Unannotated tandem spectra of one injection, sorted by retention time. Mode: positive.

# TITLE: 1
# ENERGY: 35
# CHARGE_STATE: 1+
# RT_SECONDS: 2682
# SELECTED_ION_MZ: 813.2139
271.097; 36
403.160; 3
433.120; 6
475.221; 2
501.131; 1
519.181; 100
565.164; 3
648.376; 2
651.236; 68
655.463; 1
680.245; 3
681.212; 2
780.261; 1
794.284; 2
795.403; 1

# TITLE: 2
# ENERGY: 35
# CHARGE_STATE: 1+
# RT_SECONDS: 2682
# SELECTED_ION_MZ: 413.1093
205.014; 18
209.018; 36
245.141; 18
250.206; 68
311.138; 18
369.189; 34
370.349; 32
386.143; 22
394.168; 100
395.256; 56
403.808; 28
404.807; 28

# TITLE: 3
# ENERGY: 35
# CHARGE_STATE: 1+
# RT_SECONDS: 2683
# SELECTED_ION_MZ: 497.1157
231.021; 2
273.057; 2
303.094; 1
348.973; 1
357.059; 3
425.844; 1
443.120; 10
449.798; 1
451.092; 3
453.302; 2
461.097; 26
478.940; 100

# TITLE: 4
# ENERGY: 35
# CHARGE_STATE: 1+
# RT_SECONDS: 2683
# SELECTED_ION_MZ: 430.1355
137.902; 12
161.973; 6
200.192; 10
212.233; 7
225.093; 6
240.135; 12
240.957; 7
242.045; 9
253.188; 100
254.092; 10
270.335; 10
297.133; 12
305.139; 8
309.131; 8
311.144; 13
313.375; 11
355.969; 27
366.179; 7
394.841; 14
411.369; 31

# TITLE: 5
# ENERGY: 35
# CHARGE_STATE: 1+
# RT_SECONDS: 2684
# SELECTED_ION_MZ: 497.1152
231.037; 2
248.997; 1
273.015; 1
339.088; 1
357.239; 1
443.173; 7
460.422; 4
461.051; 23
478.956; 100

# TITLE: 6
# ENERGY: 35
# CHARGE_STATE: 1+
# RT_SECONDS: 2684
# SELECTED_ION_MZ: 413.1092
186.953; 13
209.080; 12
213.163; 14
239.099; 15
289.193; 17
340.170; 13
374.421; 25
385.311; 18
386.085; 15
394.223; 100
395.355; 55

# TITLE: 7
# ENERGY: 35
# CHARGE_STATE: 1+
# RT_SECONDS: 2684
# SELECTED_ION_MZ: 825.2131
289.259; 11
349.242; 13
437.366; 11
440.214; 10
441.477; 9
462.298; 8
573.212; 11
616.968; 18
618.384; 8
645.164; 10
647.981; 9
661.665; 10
666.455; 9
675.355; 14
700.348; 10
701.184; 18
706.546; 14
724.551; 11
749.891; 11
781.631; 48
788.227; 14
806.421; 100
807.613; 24

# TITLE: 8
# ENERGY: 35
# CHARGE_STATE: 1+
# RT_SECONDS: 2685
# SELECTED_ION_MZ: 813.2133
271.143; 33
276.189; 1
433.142; 4
519.192; 100
565.223; 2
646.693; 1
647.840; 1
651.229; 73
654.934; 1
680.219; 5
727.480; 1

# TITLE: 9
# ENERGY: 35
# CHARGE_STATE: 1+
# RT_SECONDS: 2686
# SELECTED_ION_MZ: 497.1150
231.003; 2
273.069; 2
338.994; 2
357.066; 2
424.894; 1
443.081; 6
461.080; 30
478.954; 100

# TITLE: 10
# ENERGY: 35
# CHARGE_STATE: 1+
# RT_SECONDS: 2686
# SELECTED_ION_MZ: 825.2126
288.939; 68
559.078; 50
576.451; 40
601.279; 40
677.475; 47
678.484; 32
688.496; 48
693.480; 36
747.494; 66
778.516; 29
781.359; 40
793.454; 95
807.279; 100

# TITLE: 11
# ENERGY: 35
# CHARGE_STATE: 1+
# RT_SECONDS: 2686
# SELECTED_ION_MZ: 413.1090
191.121; 41
212.201; 32
331.359; 46
363.685; 43
369.399; 57
383.394; 43
385.189; 54
386.163; 100
394.236; 72
395.160; 57
397.433; 32

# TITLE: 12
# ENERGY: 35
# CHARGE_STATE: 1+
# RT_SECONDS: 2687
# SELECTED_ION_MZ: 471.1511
136.907; 5
161.179; 2
162.821; 7
179.061; 7
182.979; 3
187.028; 3
205.058; 24
223.145; 100
267.171; 4
288.866; 11
301.362; 3
303.334; 2
306.935; 7
309.083; 12
326.911; 2
361.167; 4
365.277; 2
380.087; 11
385.147; 3
389.244; 11
406.470; 2
409.285; 4
427.257; 33
434.653; 11
435.320; 3
448.753; 2
452.363; 15
453.159; 44

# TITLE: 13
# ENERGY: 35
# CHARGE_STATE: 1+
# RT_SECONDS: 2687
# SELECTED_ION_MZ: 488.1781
144.980; 1
162.925; 9
271.029; 3
288.931; 29
306.930; 51
402.303; 1
434.932; 1
452.778; 1
470.119; 34
470.804; 100

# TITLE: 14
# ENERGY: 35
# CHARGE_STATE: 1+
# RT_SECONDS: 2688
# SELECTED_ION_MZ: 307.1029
95.068; 1
98.895; 2
108.935; 8
126.912; 46
144.834; 13
162.875; 10
187.056; 26
191.092; 2
205.001; 100
245.087; 4
253.179; 2
263.223; 2
271.028; 26
279.183; 6
288.973; 86
289.760; 2

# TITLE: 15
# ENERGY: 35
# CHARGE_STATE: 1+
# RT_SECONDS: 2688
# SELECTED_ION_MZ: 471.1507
162.875; 16
165.128; 3
178.917; 7
183.043; 1
205.136; 24
220.879; 1
223.125; 100
227.130; 2
245.168; 2
247.233; 1
289.085; 14
291.347; 1
306.981; 27
309.079; 17
327.068; 3
370.101; 1
379.373; 1
380.202; 13
385.345; 3
389.257; 13
405.407; 2
411.246; 1
427.247; 21
435.031; 20
452.502; 7
453.186; 45
455.288; 4
462.451; 2

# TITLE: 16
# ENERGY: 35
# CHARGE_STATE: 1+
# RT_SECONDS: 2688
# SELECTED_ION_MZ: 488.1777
144.953; 1
162.895; 7
270.983; 4
288.936; 26
306.991; 52
434.803; 1
469.516; 5
470.166; 21
470.768; 100

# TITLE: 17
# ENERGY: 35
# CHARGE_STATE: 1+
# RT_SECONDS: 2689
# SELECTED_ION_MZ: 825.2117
361.133; 37
672.640; 37
698.180; 53
717.658; 24
781.365; 100
806.055; 83

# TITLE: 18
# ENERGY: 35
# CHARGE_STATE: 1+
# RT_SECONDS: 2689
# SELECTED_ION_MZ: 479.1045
231.039; 6
273.029; 2
317.250; 27
339.170; 3
356.976; 2
443.088; 14
461.129; 100

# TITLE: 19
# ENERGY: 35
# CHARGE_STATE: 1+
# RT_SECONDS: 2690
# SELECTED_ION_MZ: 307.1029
99.003; 2
108.932; 8
126.954; 45
144.899; 11
162.972; 12
168.933; 1
186.928; 28
191.184; 1
204.985; 100
231.170; 1
234.988; 2
253.044; 5
271.014; 32
279.102; 3
288.968; 84
290.075; 2

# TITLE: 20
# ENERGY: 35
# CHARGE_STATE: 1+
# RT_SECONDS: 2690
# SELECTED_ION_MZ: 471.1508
136.983; 2
144.989; 5
163.007; 8
165.052; 7
179.073; 7
193.204; 1
205.118; 25
223.077; 100
287.328; 2
289.123; 10
291.217; 2
307.136; 16
309.028; 14
351.096; 2
380.178; 4
382.951; 2
385.032; 6
389.002; 10
407.365; 2
417.006; 2
427.270; 10
434.523; 3
435.137; 10
439.206; 2
443.407; 2
452.528; 8
453.220; 33
462.252; 6

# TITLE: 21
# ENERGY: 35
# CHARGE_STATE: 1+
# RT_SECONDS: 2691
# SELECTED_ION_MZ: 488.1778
144.943; 1
162.946; 8
271.061; 1
288.976; 25
307.004; 47
401.146; 1
434.702; 1
469.885; 17
470.716; 100

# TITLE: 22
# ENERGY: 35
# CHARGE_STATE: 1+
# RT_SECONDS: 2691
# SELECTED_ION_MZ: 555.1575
163.009; 1
187.031; 1
230.964; 2
271.163; 4
288.855; 3
307.082; 10
357.044; 2
375.096; 4
393.006; 11
396.933; 2
410.928; 9
417.136; 1
435.081; 2
453.274; 1
457.264; 5
475.282; 4
482.965; 5
493.146; 2
501.125; 14
518.485; 6
519.194; 75
536.387; 15
537.034; 100

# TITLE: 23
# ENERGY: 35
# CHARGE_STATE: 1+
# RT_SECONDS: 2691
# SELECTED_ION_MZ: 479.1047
231.038; 4
233.068; 2
272.984; 1
317.120; 32
339.076; 3
357.148; 3
416.866; 1
420.265; 1
434.283; 2
442.654; 2
443.261; 11
461.115; 100

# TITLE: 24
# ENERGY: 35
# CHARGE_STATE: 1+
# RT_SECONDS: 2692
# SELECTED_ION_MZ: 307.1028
102.932; 2
108.881; 7
126.967; 50
144.884; 12
162.927; 10
170.151; 1
186.984; 28
205.007; 100
227.049; 1
245.144; 1
253.166; 3
271.031; 29
279.249; 2
289.014; 88

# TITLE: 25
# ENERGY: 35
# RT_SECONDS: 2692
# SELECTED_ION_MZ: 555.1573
230.865; 3
249.208; 1
271.109; 2
289.069; 5
307.005; 6
356.906; 2
375.130; 3
391.913; 1
393.091; 7
397.071; 1
411.033; 10
414.993; 3
417.158; 1
435.125; 3
453.104; 3
457.134; 4
475.085; 2
483.061; 1
493.452; 2
501.130; 15
519.039; 94
522.474; 1
536.496; 35
537.106; 100
542.927; 1

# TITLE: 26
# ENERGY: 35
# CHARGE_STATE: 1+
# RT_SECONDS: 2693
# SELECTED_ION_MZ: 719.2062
251.011; 6
271.090; 9
349.101; 5
380.113; 7
415.169; 5
452.352; 9
471.483; 5
473.348; 4
479.276; 8
487.320; 7
491.218; 6
542.353; 100
543.336; 24
570.351; 6
595.260; 4
598.728; 4
609.875; 4
613.033; 6
633.479; 5
636.316; 4
657.269; 4
658.609; 4
669.766; 6
686.225; 4
688.327; 4
698.443; 4
700.406; 17
701.235; 17

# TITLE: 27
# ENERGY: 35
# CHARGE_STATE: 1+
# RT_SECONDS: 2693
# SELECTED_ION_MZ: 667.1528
287.135; 100
329.174; 1
419.281; 2
449.201; 5
491.240; 4
517.158; 1
535.166; 63
581.217; 6
622.273; 3
623.195; 1
648.299; 5
649.239; 2

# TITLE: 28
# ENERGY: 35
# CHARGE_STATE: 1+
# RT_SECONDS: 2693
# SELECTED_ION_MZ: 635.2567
211.051; 2
317.231; 42
337.227; 2
354.325; 8
355.026; 3
406.189; 2
411.231; 2
426.335; 2
441.295; 3
450.292; 6
454.158; 3
458.996; 15
468.320; 15
478.392; 22
527.509; 2
537.854; 2
553.435; 2
554.985; 3
573.346; 6
582.461; 2
588.586; 2
589.387; 8
591.264; 9
599.366; 21
607.292; 27
608.628; 2
617.200; 100
618.144; 2

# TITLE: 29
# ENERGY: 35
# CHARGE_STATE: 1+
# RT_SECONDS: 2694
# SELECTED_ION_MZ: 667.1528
287.126; 100
419.236; 2
449.125; 5
465.333; 1
491.227; 4
517.180; 1
535.186; 61
581.153; 5
622.261; 4
623.344; 1
648.280; 5
649.289; 2

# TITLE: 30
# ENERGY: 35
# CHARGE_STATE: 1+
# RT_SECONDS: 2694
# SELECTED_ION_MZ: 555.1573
213.008; 1
215.096; 1
235.138; 1
253.032; 1
271.103; 3
286.863; 2
288.931; 3
307.033; 4
356.972; 2
374.791; 3
379.111; 2
393.046; 7
411.058; 11
417.164; 1
431.440; 1
435.120; 2
453.157; 2
457.027; 3
475.025; 6
483.007; 5
492.547; 2
493.236; 2
501.093; 17
510.437; 2
519.026; 87
519.696; 1
536.426; 29
537.043; 100

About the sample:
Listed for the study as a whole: Petroselinum crispum, blank sample
MS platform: LTQ-FT (Thermo Fisher Scientific)
Sample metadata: treatment: cultivation shelf grown, 34S labeled; tissue: shoot; organism: Petroselinum crispum; cultivar: Paramount
Title: LC-MS analysis of parsley
